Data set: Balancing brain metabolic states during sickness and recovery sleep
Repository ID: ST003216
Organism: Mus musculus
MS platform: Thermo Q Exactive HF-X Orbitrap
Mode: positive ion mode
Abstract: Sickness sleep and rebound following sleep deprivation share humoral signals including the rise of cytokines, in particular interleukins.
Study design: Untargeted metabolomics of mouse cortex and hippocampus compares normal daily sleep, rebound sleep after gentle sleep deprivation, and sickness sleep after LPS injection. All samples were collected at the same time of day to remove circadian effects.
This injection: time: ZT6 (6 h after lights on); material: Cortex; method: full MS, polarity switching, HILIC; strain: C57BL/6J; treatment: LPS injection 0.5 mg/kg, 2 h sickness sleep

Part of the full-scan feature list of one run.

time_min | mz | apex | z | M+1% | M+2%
1.46 | 340.3564 | 7.9e5 | - | - | -
1.46 | 209.1532 | 7.0e5 | - | - | -
1.46 | 86.9512 | 6.9e5 | - | - | -
1.46 | 190.3946 | 6.9e5 | - | - | -
1.46 | 112.8277 | 6.6e5 | - | - | -
1.46 | 659.4798 | 6.3e5 | - | - | -
1.48 | 282.1414 | 4.9e6 | - | - | -
1.48 | 390.3204 | 4.3e6 | 1 | 24 | -
1.48 | 84.5076 | 4.0e6 | - | - | -
1.48 | 384.7710 | 3.3e6 | - | - | -
1.48 | 734.6032 | 2.7e6 | 1 | 39 | -
1.48 | 84.5085 | 2.4e6 | - | - | -
1.48 | 706.5361 | 2.0e6 | 1 | 66 | -
1.48 | 373.2940 | 1.8e6 | 1 | 39 | -
1.48 | 780.5513 | 1.8e6 | 1 | 56 | -
1.48 | 460.2527 | 1.8e6 | - | - | -
1.48 | 263.1270 | 1.6e6 | - | - | -
1.48 | 221.1167 | 1.5e6 | - | - | -
1.48 | 190.1435 | 1.5e6 | - | - | -
1.48 | 532.3831 | 1.3e6 | - | - | -
1.48 | 698.4970 | 1.3e6 | - | - | -
1.48 | 104.0618 | 1.3e6 | - | - | -
1.48 | 634.4505 | 1.1e6 | - | - | -
1.48 | 488.3569 | 1.1e6 | - | - | -
1.48 | 468.3885 | 1.1e6 | - | - | -
1.48 | 190.1461 | 1.1e6 | - | - | -
1.48 | 81.0697 | 9.9e5 | - | - | -
1.48 | 746.5666 | 9.8e5 | - | - | -
1.48 | 708.4874 | 7.7e5 | - | - | -
1.48 | 402.3372 | 7.2e5 | - | - | -
1.48 | 774.5985 | 7.1e5 | - | - | -
1.48 | 161.0957 | 6.6e5 | - | - | -
1.48 | 108.3085 | 6.2e5 | - | - | -
1.48 | 310.2369 | 5.4e5 | - | - | -
1.50 | 312.3252 | 4.4e6 | 1 | 19 | -
1.50 | 453.2582 | 3.6e6 | 1 | 33 | -
1.50 | 415.1939 | 3.0e6 | - | - | -
1.50 | 281.2468 | 2.9e6 | - | - | -
1.50 | 345.2738 | 2.5e6 | - | - | -
1.50 | 133.0644 | 2.0e6 | - | - | -
1.50 | 415.1404 | 1.8e6 | 1 | 41 | -
1.50 | 117.0696 | 1.8e6 | - | - | -
1.50 | 170.1172 | 1.8e6 | - | - | -
1.50 | 285.2571 | 1.6e6 | - | - | -
1.50 | 570.2810 | 1.5e6 | - | - | -
1.50 | 253.2520 | 1.5e6 | - | - | -
1.50 | 123.1165 | 1.3e6 | - | - | -
1.50 | 620.4352 | 1.3e6 | - | - | -
1.50 | 268.2711 | 1.3e6 | - | - | -
1.50 | 714.6030 | 1.1e6 | - | - | -
1.50 | 631.3354 | 1.0e6 | - | - | -
1.50 | 437.2644 | 9.0e5 | - | - | -
1.50 | 84.6199 | 8.8e5 | - | - | -
1.50 | 441.3370 | 8.4e5 | - | - | -
1.50 | 458.3461 | 8.2e5 | - | - | -
1.50 | 382.2998 | 7.6e5 | - | - | -
1.50 | 115.0539 | 7.0e5 | - | - | -
1.50 | 512.4144 | 6.8e5 | - | - | -
1.50 | 247.2416 | 6.3e5 | - | - | -
1.50 | 528.4089 | 6.2e5 | - | - | -
1.52 | 301.3205 | 5.9e6 | 1 | 26 | -
1.52 | 381.2009 | 4.2e6 | 1 | 25 | -
1.52 | 267.2674 | 3.9e6 | - | - | -
1.52 | 313.2731 | 3.0e6 | 1 | 24 | -
1.52 | 71.3230 | 3.0e6 | - | - | -
1.52 | 642.6011 | 2.9e6 | - | - | -
1.52 | 71.3236 | 2.6e6 | - | - | -
1.52 | 397.1998 | 2.5e6 | - | - | -
1.52 | 331.2832 | 2.4e6 | - | - | -
1.52 | 118.0648 | 2.3e6 | - | - | -
1.52 | 348.3097 | 2.1e6 | - | - | -
1.52 | 163.0750 | 1.4e6 | - | - | -
1.52 | 285.6931 | 1.4e6 | - | - | -
1.52 | 141.8951 | 1.3e6 | - | - | -
1.52 | 282.9052 | 1.2e6 | - | - | -
1.52 | 379.2830 | 1.1e6 | - | - | -
1.52 | 518.2735 | 9.3e5 | - | - | -
1.52 | 149.0594 | 9.2e5 | - | - | -
1.52 | 460.2664 | 7.9e5 | - | - | -
1.52 | 375.3094 | 7.5e5 | - | - | -
1.52 | 326.3042 | 7.0e5 | - | - | -
1.52 | 227.2000 | 5.9e5 | - | - | -
1.52 | 108.3094 | 5.6e5 | - | - | -
1.53 | 270.2784 | 4.3e6 | - | - | -
1.53 | 103.8010 | 4.0e6 | - | - | -
1.53 | 105.0697 | 3.5e6 | - | - | -
1.53 | 103.8021 | 3.1e6 | - | - | -
1.53 | 299.2572 | 2.0e6 | - | - | -
1.53 | 108.0576 | 1.9e6 | - | - | -
1.53 | 312.2522 | 1.9e6 | - | - | -
1.53 | 108.0587 | 1.5e6 | - | - | -
1.53 | 256.2263 | 1.4e6 | - | - | -
1.53 | 141.8934 | 1.3e6 | - | - | -
1.53 | 240.2316 | 1.1e6 | - | - | -
1.53 | 104.0518 | 1.0e6 | - | - | -
1.53 | 553.5656 | 9.6e5 | - | - | -
1.53 | 595.6126 | 9.4e5 | - | - | -
1.53 | 257.2600 | 6.6e5 | - | - | -
1.53 | 747.5714 | 5.1e5 | - | - | -
1.55 | 300.2891 | 3.2e6 | 1 | 28 | -
1.55 | 565.5652 | 2.6e6 | 1 | 42 | -
1.55 | 387.1793 | 2.1e6 | - | - | -
1.55 | 270.2423 | 2.1e6 | - | - | -
1.55 | 284.3112 | 2.1e6 | - | - | -
1.55 | 265.1955 | 1.9e6 | - | - | -
1.55 | 265.2518 | 1.8e6 | - | - | -
1.55 | 133.0644 | 1.8e6 | - | - | -
1.55 | 511.5182 | 1.8e6 | - | - | -
1.55 | 276.2316 | 1.6e6 | - | - | -
1.55 | 285.3352 | 1.5e6 | - | - | -
1.55 | 153.0907 | 1.5e6 | - | - | -
1.55 | 280.1852 | 1.5e6 | - | - | -
1.55 | 458.2332 | 1.4e6 | - | - | -
1.55 | 404.2056 | 1.3e6 | - | - | -
1.55 | 263.2362 | 1.3e6 | - | - | -
1.55 | 419.7735 | 1.2e6 | - | - | -
1.55 | 198.1848 | 1.2e6 | - | - | -
1.55 | 344.3263 | 1.1e6 | - | - | -
1.55 | 72.0430 | 1.1e6 | - | - | -
1.55 | 125.0958 | 9.9e5 | - | - | -
1.55 | 226.2161 | 9.6e5 | - | - | -
1.55 | 104.0529 | 9.1e5 | - | - | -
1.55 | 294.2419 | 8.8e5 | - | - | -
1.55 | 133.1009 | 8.6e5 | - | - | -
1.55 | 847.4435 | 8.1e5 | - | - | -
1.55 | 393.2504 | 7.9e5 | - | - | -
1.55 | 526.3107 | 7.7e5 | - | - | -
1.55 | 450.3777 | 7.0e5 | - | - | -
1.55 | 159.0648 | 5.7e5 | - | - | -
1.57 | 485.3570 | 4.5e6 | 1 | 25 | -
1.57 | 297.2893 | 3.9e6 | 1 | 20 | -
1.57 | 192.1145 | 3.9e6 | - | - | -
1.57 | 296.2576 | 3.2e6 | - | - | -
1.57 | 250.1796 | 3.0e6 | - | - | -
1.57 | 228.2316 | 2.9e6 | - | - | -
1.57 | 295.1167 | 2.5e6 | - | - | -
1.57 | 284.3085 | 2.5e6 | - | - | -
1.57 | 226.1796 | 2.2e6 | - | - | -
1.57 | 95.0853 | 2.0e6 | - | - | -
1.57 | 244.1901 | 1.7e6 | - | - | -
1.57 | 387.1919 | 1.2e6 | - | - | -
1.57 | 279.2311 | 1.0e6 | - | - | -
1.57 | 415.3408 | 8.9e5 | - | - | -
1.57 | 111.0438 | 8.0e5 | - | - | -
1.57 | 139.1114 | 7.9e5 | - | - | -
1.57 | 314.2677 | 7.8e5 | - | - | -
1.57 | 352.2216 | 6.3e5 | - | - | -
1.59 | 484.2292 | 4.5e6 | 1 | 28 | -
1.59 | 200.2004 | 3.7e6 | - | - | -
1.59 | 260.1851 | 2.0e6 | - | - | -
1.59 | 298.3097 | 1.9e6 | - | - | -
1.59 | 285.2883 | 1.9e6 | - | - | -
1.59 | 441.2068 | 1.7e6 | - | - | -
1.59 | 357.2988 | 1.5e6 | - | - | -
1.59 | 103.0540 | 1.2e6 | - | - | -
1.59 | 284.3142 | 1.1e6 | - | - | -
1.59 | 242.2472 | 1.1e6 | - | - | -
1.59 | 194.1116 | 1.1e6 | - | - | -
1.59 | 520.2737 | 9.6e5 | - | - | -
1.59 | 650.4374 | 9.0e5 | - | - | -
1.59 | 142.1224 | 8.6e5 | - | - | -
1.59 | 473.2631 | 8.5e5 | - | - | -
1.59 | 790.5358 | 7.8e5 | - | - | -
1.59 | 245.2258 | 4.9e5 | - | - | -
1.61 | 228.1953 | 5.1e6 | 1 | 13 | -
1.61 | 242.2108 | 1.8e6 | - | - | -
1.61 | 360.2370 | 1.7e6 | - | - | -
1.61 | 254.2471 | 1.6e6 | - | - | -
1.61 | 306.2057 | 1.3e6 | - | - | -
1.61 | 530.3226 | 8.1e5 | - | - | -
1.61 | 323.3049 | 7.9e5 | - | - | -
1.61 | 608.3902 | 7.7e5 | - | - | -
1.61 | 515.2888 | 7.0e5 | - | - | -
1.61 | 740.5210 | 6.9e5 | - | - | -
1.61 | 466.3278 | 6.7e5 | - | - | -
1.61 | 750.5411 | 6.5e5 | - | - | -
1.61 | 741.6379 | 5.7e5 | - | - | -
1.63 | 346.2213 | 3.8e6 | 1 | 32 | -
1.63 | 230.2108 | 3.5e6 | - | - | -
1.63 | 188.1641 | 2.7e6 | - | - | -
1.63 | 214.1795 | 2.0e6 | - | - | -
1.63 | 555.3626 | 1.5e6 | 1 | 42 | -
1.63 | 271.1773 | 1.4e6 | - | - | -
1.63 | 327.3271 | 1.3e6 | - | - | -
1.63 | 339.2885 | 1.3e6 | - | - | -
1.63 | 332.2787 | 9.5e5 | - | - | -
1.63 | 703.5721 | 9.4e5 | - | - | -
1.63 | 636.3847 | 5.8e5 | - | - | -
1.65 | 502.2912 | 3.8e6 | 1 | 29 | -
1.65 | 428.3722 | 1.5e6 | 1 | 32 | -
1.65 | 400.1271 | 1.4e6 | - | - | -
1.65 | 464.3122 | 1.3e6 | - | - | -
1.65 | 292.1745 | 1.3e6 | - | - | -
1.65 | 362.7579 | 1.1e6 | - | - | -
1.65 | 594.3746 | 9.0e5 | - | - | -
1.65 | 214.2160 | 8.7e5 | - | - | -
1.65 | 151.1114 | 8.5e5 | - | - | -
1.65 | 215.1637 | 7.1e5 | - | - | -
1.65 | 212.2004 | 7.0e5 | - | - | -
1.65 | 72.0437 | 5.4e5 | - | - | -
